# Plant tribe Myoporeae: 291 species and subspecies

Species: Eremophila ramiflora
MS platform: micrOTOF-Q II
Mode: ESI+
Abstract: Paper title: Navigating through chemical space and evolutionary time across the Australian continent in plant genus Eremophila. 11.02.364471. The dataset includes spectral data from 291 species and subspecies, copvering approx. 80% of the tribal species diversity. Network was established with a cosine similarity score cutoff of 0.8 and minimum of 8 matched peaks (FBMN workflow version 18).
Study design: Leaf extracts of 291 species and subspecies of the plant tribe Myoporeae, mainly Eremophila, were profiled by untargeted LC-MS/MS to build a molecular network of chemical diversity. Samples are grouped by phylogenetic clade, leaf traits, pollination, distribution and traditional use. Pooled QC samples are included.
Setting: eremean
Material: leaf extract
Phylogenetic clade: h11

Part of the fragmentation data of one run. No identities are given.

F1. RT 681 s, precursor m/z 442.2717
mass: 93.068 95.086 107.088 109.102 119.084 121.101 123.116 125.097 127.112 133.100 135.118 139.111 145.102 147.117 149.131 151.115 153.128 159.115 161.133 163.114 165.093 165.127 169.122 181.121 182.125 185.142 201.164 219.178 227.178 245.191 246.195 267.215 285.219 286.219 303.230 321.245
height: 20 28 35 20 41 22 45 21 54 21 52 10 45 16 15 25 52 33 44 43 13 11 16 87 11 13 33 13 21 54 12 18 100 24 47 24

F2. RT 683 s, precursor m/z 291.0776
mass: 69.071 121.102 135.045 135.122 174.071 175.073 185.057 189.087 217.085 218.087 230.060 245.078 246.089
height: 5 14 44 6 6 25 15 6 100 13 11 37 7

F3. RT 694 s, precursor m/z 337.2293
mass: 69.068 79.053 81.069 83.085 91.054 93.069 95.085 97.101 105.069 107.086 109.103 119.084 121.099 123.081 123.115 131.085 133.102 135.114 137.133 145.100 147.116 149.095 149.131 157.099 159.117 161.132 163.146 165.126 173.130 175.146 185.129 231.137 245.151 255.217 301.212 319.226
height: 21 17 83 52 19 36 100 31 27 36 57 33 59 16 84 30 31 37 29 35 53 17 23 16 27 28 23 20 45 23 27 16 17 18 35 25

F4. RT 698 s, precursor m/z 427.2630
mass: 79.053 81.071 93.068 95.085 105.069 107.085 109.101 119.085 121.100 123.118 127.114 133.101 135.115 136.122 137.096 145.103 147.114 149.133 157.104 161.134 175.147 185.130 189.164 201.161 213.164 215.179 219.174 227.178 269.224 287.238 288.239 305.247 306.251 325.163 391.265 409.264
height: 18 23 27 30 20 26 31 20 31 37 23 34 79 11 15 19 21 15 11 17 23 12 13 12 12 11 27 10 32 72 15 100 23 13 20 12

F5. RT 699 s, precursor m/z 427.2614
mass: 69.070 81.068 93.068 95.086 99.079 105.070 107.085 109.102 111.081 119.086 121.101 123.116 127.111 133.100 135.116 145.099 147.116 149.130 155.107 159.118 161.134 163.158 173.130 175.147 189.161 201.166 203.177 219.174 269.229 287.236 288.241 305.247 306.252 323.182 391.247 409.262
height: 16 38 29 44 16 23 37 58 12 29 50 28 33 35 91 32 31 40 17 18 24 16 23 21 15 26 18 31 23 68 16 100 26 16 29 22

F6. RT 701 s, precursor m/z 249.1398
mass: 59.057 69.067 83.049 84.053 85.064 91.056 91.111 93.067 94.073 95.012 99.045 105.079 107.099 119.083 121.040 121.100 123.044 123.079 133.102 134.110 135.078 147.082 155.083 157.116 165.091 191.143
height: 2 3 100 4 17 4 2 8 2 36 9 5 2 7 2 9 2 2 2 4 2 8 3 2 8 3

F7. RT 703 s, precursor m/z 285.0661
mass: 81.072 93.068 119.044 147.043 153.013 167.037 242.056 270.052
height: 20 27 25 43 23 36 48 100

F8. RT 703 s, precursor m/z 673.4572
mass: 220.159 241.142 258.276 273.215 301.210 319.225 320.244 337.237 338.240 339.257 510.546 658.781
height: 3 3 6 6 13 30 5 100 19 4 3 3

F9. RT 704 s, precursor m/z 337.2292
mass: 67.053 69.071 79.054 81.070 83.084 91.056 93.070 95.085 105.070 107.086 109.101 117.067 119.086 121.100 123.077 123.116 131.085 133.100 135.083 135.117 143.083 145.101 147.118 149.132 157.102 159.114 161.131 163.150 171.122 173.136 185.130 187.149 199.151 231.139 255.208 301.215
height: 31 39 23 92 49 34 43 94 46 79 100 22 57 64 32 90 69 60 24 31 25 55 60 37 32 47 45 21 22 33 53 31 43 21 43 31

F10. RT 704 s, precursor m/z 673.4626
mass: 105.062 125.134 145.101 273.222 284.287 291.225 301.216 301.280 302.224 319.227 320.234 337.238 337.398 338.239 339.235 587.916
height: 3 2 2 5 2 3 10 2 3 25 6 100 5 25 4 3

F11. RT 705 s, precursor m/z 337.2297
mass: 67.055 69.070 79.054 81.070 83.085 91.054 93.070 95.085 105.068 107.086 109.101 119.086 121.101 123.081 123.117 131.085 133.103 135.116 143.088 145.105 147.117 149.096 149.131 157.101 159.117 161.130 171.119 173.132 175.146 185.133 191.138 199.147 203.144 255.211 283.198 301.209
height: 35 34 41 87 54 33 55 100 38 87 88 67 76 30 82 65 69 54 24 47 74 34 32 48 49 49 29 57 35 64 29 55 28 37 25 26

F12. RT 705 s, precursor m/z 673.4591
mass: 173.159 241.140 254.993 255.211 283.201 301.214 302.217 304.250 319.225 320.232 337.238 338.241 338.289 339.245 535.254 668.673
height: 3 3 2 2 3 14 3 3 39 8 100 29 10 9 2 4

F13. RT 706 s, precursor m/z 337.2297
mass: 69.069 79.053 81.070 83.085 91.055 93.071 95.086 105.070 107.085 109.102 117.070 119.086 121.102 123.080 123.118 131.085 133.100 135.081 135.115 143.084 145.100 147.118 149.096 149.131 157.100 159.116 161.133 173.132 177.126 185.134 187.149 199.150 203.140 213.161 255.210 301.215
height: 30 19 67 53 21 71 100 54 87 56 25 67 67 30 73 40 48 19 42 28 37 42 25 34 25 58 35 37 22 28 30 44 25 23 21 35

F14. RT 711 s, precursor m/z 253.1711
mass: 67.056 69.028 69.080 81.068 83.048 91.053 93.067 95.085 105.072 107.087 108.053 109.064 109.101 110.104 111.083 119.084 121.105 123.081 123.118 125.102 133.068 133.103 135.116 136.088 136.123 137.095 138.097 147.111 149.094 151.110 151.145 152.134 152.171 175.148 191.142 193.157
height: 9 6 9 12 22 6 8 26 8 13 5 7 100 9 6 21 12 18 11 5 6 13 45 4 5 23 5 6 5 16 19 4 7 7 5 12

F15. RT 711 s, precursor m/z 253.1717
mass: 67.057 68.061 69.035 69.074 70.074 72.092 81.070 83.048 86.954 91.054 93.070 95.086 105.067 107.086 108.087 109.063 109.101 110.109 111.078 119.084 121.100 123.080 123.115 133.100 135.118 136.120 137.094 138.103 151.074 151.115 151.147 161.139 175.153 176.099 193.158 194.152
height: 16 4 3 7 7 3 26 23 4 5 8 28 26 15 6 11 100 4 4 20 11 13 10 11 35 7 27 6 6 7 9 4 4 4 4 4

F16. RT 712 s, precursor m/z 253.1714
mass: 67.054 69.030 69.069 79.055 81.069 83.050 83.086 85.067 91.052 93.072 94.072 95.049 95.087 105.074 106.073 107.084 109.065 109.100 110.104 111.085 119.084 121.103 123.079 123.118 125.095 133.102 135.077 135.117 136.119 137.094 138.113 147.117 149.131 151.138 175.147 193.159
height: 17 4 8 7 29 19 3 6 7 7 3 5 34 7 4 14 6 100 8 3 17 11 18 7 3 8 3 31 9 14 4 3 5 7 7 11

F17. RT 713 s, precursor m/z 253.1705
mass: 67.055 69.033 69.070 71.084 79.053 81.069 83.048 83.086 85.065 93.071 95.052 95.086 97.103 105.068 107.086 109.064 109.101 110.105 111.079 119.085 121.102 123.081 123.116 133.102 135.117 136.119 137.094 138.100 139.113 149.127 151.111 151.146 175.149 191.175 193.159 201.160
height: 13 4 11 4 7 22 23 7 5 7 4 32 5 12 13 7 100 9 7 18 16 21 6 10 42 5 17 9 5 9 10 20 5 4 9 3

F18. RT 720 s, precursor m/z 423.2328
mass: 81.070 85.064 93.069 95.087 105.070 107.085 109.099 119.085 121.101 123.118 125.095 133.105 137.094 147.114 149.096 149.132 157.100 159.116 161.094 161.131 165.121 175.147 179.153 185.129 189.164 199.150 231.137 255.205 273.218 274.221 283.213 301.215 302.217 303.232 319.224 320.227
height: 21 11 28 25 19 21 38 20 31 17 13 11 15 32 11 37 11 18 10 13 15 24 10 10 11 18 17 26 40 17 15 76 11 14 100 23

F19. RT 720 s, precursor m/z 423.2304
mass: 81.070 93.069 95.087 105.068 107.084 109.100 119.084 121.101 123.117 133.100 135.120 145.102 147.116 149.131 157.101 159.118 161.132 163.153 165.127 171.117 173.131 175.151 185.131 187.157 191.146 199.151 213.160 231.138 245.144 255.210 273.223 283.210 301.215 302.220 319.226 320.236
height: 32 25 34 23 28 30 25 28 36 34 18 11 42 20 14 18 21 14 11 17 15 11 18 19 15 22 14 11 13 38 40 29 83 25 100 19

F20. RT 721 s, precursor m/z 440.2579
mass: 81.069 83.090 93.069 95.086 105.067 107.086 109.101 121.100 123.077 123.117 125.092 131.088 135.113 145.091 147.118 149.131 157.108 163.144 173.128 175.148 185.132 187.151 199.145 205.115 223.146 233.158 245.154 255.209 273.216 283.205 284.204 301.215 302.219 319.227 320.230 423.243
height: 9 4 9 13 4 8 11 9 4 8 4 5 11 4 7 6 5 4 7 6 4 5 5 4 4 4 8 16 12 14 6 38 11 100 31 4

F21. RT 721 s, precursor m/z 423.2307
mass: 69.070 81.069 93.070 95.085 97.064 97.101 107.085 109.101 119.083 121.101 123.117 133.099 135.116 137.133 145.100 147.117 149.132 159.117 161.136 173.134 175.150 179.108 185.130 199.150 205.124 213.165 245.157 255.213 256.208 273.223 274.226 283.205 301.215 302.215 319.225 320.229
height: 10 21 22 26 8 8 27 27 12 14 17 18 11 8 9 19 24 15 11 13 8 9 10 12 8 9 8 32 9 46 8 26 72 20 100 25

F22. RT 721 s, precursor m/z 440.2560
mass: 81.069 93.069 95.086 105.069 107.086 109.099 119.086 121.101 123.117 133.099 135.120 145.101 147.124 149.133 157.099 159.114 161.133 163.146 173.130 177.096 177.122 185.130 199.151 245.153 249.144 255.211 273.222 274.236 283.209 284.206 301.214 302.219 319.226 320.230 321.242 405.220
height: 4 4 6 3 5 9 3 5 7 4 4 5 3 6 4 3 3 3 5 3 3 4 3 5 3 10 18 4 5 5 34 9 100 23 3 3

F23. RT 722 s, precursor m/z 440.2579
mass: 81.069 93.071 95.084 107.087 109.100 121.100 123.116 133.098 135.118 137.134 145.102 147.118 149.095 149.133 161.134 173.135 179.097 185.132 187.148 193.116 199.149 205.121 231.142 245.152 255.210 256.208 265.190 273.223 274.226 283.204 301.216 302.219 319.226 320.229 321.234 423.243
height: 5 3 6 4 4 4 3 4 5 2 3 6 3 4 3 3 2 5 2 2 3 3 4 4 13 4 3 19 3 6 39 9 100 23 3 3

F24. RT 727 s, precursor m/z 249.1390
mass: 67.053 79.053 81.070 83.049 85.065 91.054 93.070 93.100 95.013 95.085 96.013 97.064 99.046 105.071 107.049 107.085 109.068 109.110 110.066 111.044 111.087 119.087 121.066 121.102 131.087 135.044 135.112 147.079 149.045 149.100 150.106 151.078 165.087 167.131 191.148 237.114
height: 9 15 11 100 48 19 39 7 98 13 11 8 23 9 8 18 10 6 6 49 9 17 22 52 10 6 9 10 7 26 6 14 23 5 6 6

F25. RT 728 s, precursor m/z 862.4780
mass: 319.228 320.225 367.044 423.238 424.234 425.266 440.265 441.253 442.261 654.406
height: 23 4 3 100 24 6 31 10 5 3

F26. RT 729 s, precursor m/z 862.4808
mass: 319.225 320.228 407.243 423.238 424.241 425.243 440.263 441.256 441.344 443.860 487.284 844.118
height: 28 6 3 100 31 5 44 14 3 3 3 3

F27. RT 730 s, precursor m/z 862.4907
mass: 285.218 319.230 320.221 321.279 389.350 423.237 424.237 425.244 440.263 440.332 441.271 442.254 779.416
height: 3 22 6 2 3 100 21 5 34 5 11 3 3

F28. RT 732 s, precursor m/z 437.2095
mass: 81.067 93.068 95.085 107.046 107.089 109.108 113.097 119.084 121.103 133.102 139.117 147.115 149.132 151.070 153.087 157.096 165.126 177.087 177.128 179.108 191.107 197.129 199.120 199.151 219.132 231.148 255.207 269.195 273.224 283.195 297.188 301.219 315.196 316.194 317.196 319.227
height: 12 11 27 7 18 7 6 13 14 12 8 6 10 6 7 6 6 6 14 6 6 6 6 13 10 8 10 10 16 9 10 38 12 10 6 100

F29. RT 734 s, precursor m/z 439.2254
mass: 81.069 93.072 95.085 107.084 109.106 113.093 119.087 121.100 123.080 123.117 125.054 133.104 135.084 139.109 145.099 147.112 149.130 151.109 153.091 159.121 161.136 181.086 199.151 209.136 213.159 215.184 247.169 255.211 259.176 273.215 283.208 301.214 317.202 319.227 320.230 335.225
height: 16 16 10 20 11 10 10 10 10 13 8 13 9 8 16 9 12 11 32 11 13 15 8 8 10 9 10 8 13 26 8 62 13 100 17 26

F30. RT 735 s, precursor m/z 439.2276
mass: 93.067 95.084 105.073 107.084 109.100 111.047 111.079 119.085 121.101 123.077 123.119 133.099 135.080 135.112 137.133 139.111 145.100 147.111 149.132 153.092 161.135 165.125 173.131 187.145 191.099 191.137 255.214 273.227 283.208 299.198 301.213 302.213 317.209 319.222 320.226 335.227
height: 8 11 11 13 11 11 8 21 14 10 10 8 13 10 12 11 10 9 11 37 8 14 9 10 8 9 8 18 8 9 35 10 9 100 13 14

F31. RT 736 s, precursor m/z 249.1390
mass: 79.053 81.066 83.048 84.053 85.067 91.055 93.072 95.013 99.049 105.071 107.084 119.087 121.061 121.101 123.041 123.081 145.101 147.078 149.095 151.073 165.096 167.071 189.088
height: 11 5 100 10 20 4 11 67 8 12 3 11 3 17 3 5 3 8 3 3 5 5 3

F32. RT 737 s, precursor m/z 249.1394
mass: 77.043 79.053 81.066 83.049 84.051 85.064 91.054 93.069 93.092 95.013 95.083 96.019 99.046 105.071 107.086 119.084 120.091 121.065 121.100 122.098 134.105 147.079 149.063 151.072 165.092 167.069
height: 3 7 4 100 4 18 8 18 4 55 6 2 10 8 2 7 3 3 19 3 2 3 3 5 5 2

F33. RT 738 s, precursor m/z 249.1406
mass: 61.062 79.054 81.031 81.070 82.078 83.049 84.050 85.066 91.055 93.071 95.013 95.046 95.085 96.018 99.047 105.070 107.085 108.049 111.041 119.084 121.065 121.099 123.079 143.086 147.079 149.046 149.095 150.069 151.079 159.074 165.092 166.076 167.068 167.125
height: 3 9 4 4 4 100 5 14 4 13 81 5 3 6 10 7 5 4 6 15 6 23 4 5 15 5 6 4 5 3 11 4 4 3

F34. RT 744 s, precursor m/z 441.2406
mass: 81.070 83.084 91.052 95.087 105.066 107.085 109.102 119.085 121.100 123.078 123.116 127.110 133.104 135.117 139.117 149.131 157.100 161.131 169.121 173.134 175.147 177.128 177.157 179.104 181.133 211.132 219.145 239.130 261.198 273.218 301.217 302.213 303.217 319.225 320.228 321.232
height: 10 14 11 14 8 13 22 10 25 11 29 17 13 10 8 12 8 14 21 11 8 8 8 14 9 25 8 15 9 12 39 13 8 100 26 8

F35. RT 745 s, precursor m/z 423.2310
mass: 81.071 83.082 93.070 95.085 105.068 107.087 109.101 119.086 121.102 123.116 131.087 133.099 135.116 145.102 147.116 149.133 157.100 161.133 163.149 165.124 171.116 173.132 175.148 189.127 199.148 213.161 215.176 245.155 255.208 256.212 273.219 283.205 301.216 302.216 319.224 320.226
height: 28 12 21 26 13 24 30 13 19 24 13 16 18 11 29 21 13 18 10 11 11 20 13 10 16 10 9 17 33 12 38 28 89 24 100 31

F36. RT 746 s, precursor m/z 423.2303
mass: 81.070 83.086 93.069 95.087 107.085 109.100 121.102 123.120 131.084 133.102 135.119 145.099 147.117 149.095 149.131 151.112 159.114 161.132 163.146 165.126 173.134 175.145 185.132 187.144 191.138 199.146 213.163 245.150 255.212 265.194 273.221 283.205 301.215 302.221 319.226 320.230
height: 20 11 16 25 26 18 18 17 10 15 13 14 28 10 21 10 13 21 12 15 15 11 15 12 10 14 11 11 33 11 32 21 94 17 100 28

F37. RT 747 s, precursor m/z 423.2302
mass: 69.068 81.070 83.084 93.071 95.085 105.071 107.084 109.101 119.084 121.100 123.118 133.100 135.115 145.102 147.116 149.132 159.120 161.135 163.146 165.127 171.116 173.133 175.146 185.131 199.147 213.164 219.137 245.150 255.209 256.212 273.221 283.204 301.214 302.215 319.226 320.229
height: 7 17 7 15 25 8 19 21 16 15 19 17 13 12 19 25 12 12 9 10 8 11 10 11 16 7 8 9 39 7 31 19 86 17 100 17

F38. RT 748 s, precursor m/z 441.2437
mass: 67.052 81.069 93.069 95.086 107.084 109.100 119.088 121.102 123.115 127.112 133.099 135.078 135.115 137.130 139.109 143.082 147.116 149.135 159.119 161.095 161.130 169.123 173.129 175.112 193.122 199.147 211.135 231.134 239.127 255.210 273.219 283.203 301.217 302.216 319.226 320.231
height: 4 8 5 11 5 20 4 6 19 10 8 4 6 4 7 5 4 4 4 4 6 10 4 4 5 6 9 5 10 11 13 6 39 8 100 22

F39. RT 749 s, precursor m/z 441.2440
mass: 67.053 81.071 93.070 95.087 107.086 109.101 119.088 121.102 123.116 127.111 131.087 133.099 135.115 137.133 139.110 147.115 149.134 151.107 169.121 175.145 177.165 179.110 193.123 211.132 213.159 231.139 239.129 245.159 255.208 273.222 274.227 283.206 301.215 302.218 319.226 320.230
height: 4 9 4 11 5 23 4 8 14 11 4 9 9 4 5 10 5 4 15 5 5 4 7 12 5 6 12 4 11 14 4 9 41 10 100 29

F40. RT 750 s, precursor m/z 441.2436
mass: 67.055 81.070 93.069 95.085 107.086 109.101 121.100 123.115 127.111 133.100 135.118 145.097 149.132 161.096 161.130 169.122 173.128 175.145 177.164 179.106 181.121 193.123 199.146 207.142 211.134 219.142 231.137 239.126 245.158 255.207 273.217 283.209 301.215 302.218 319.226 320.231
height: 4 8 6 14 9 16 8 16 8 9 5 4 5 5 3 21 4 5 4 3 3 5 5 3 14 3 4 9 7 12 14 6 36 9 100 21
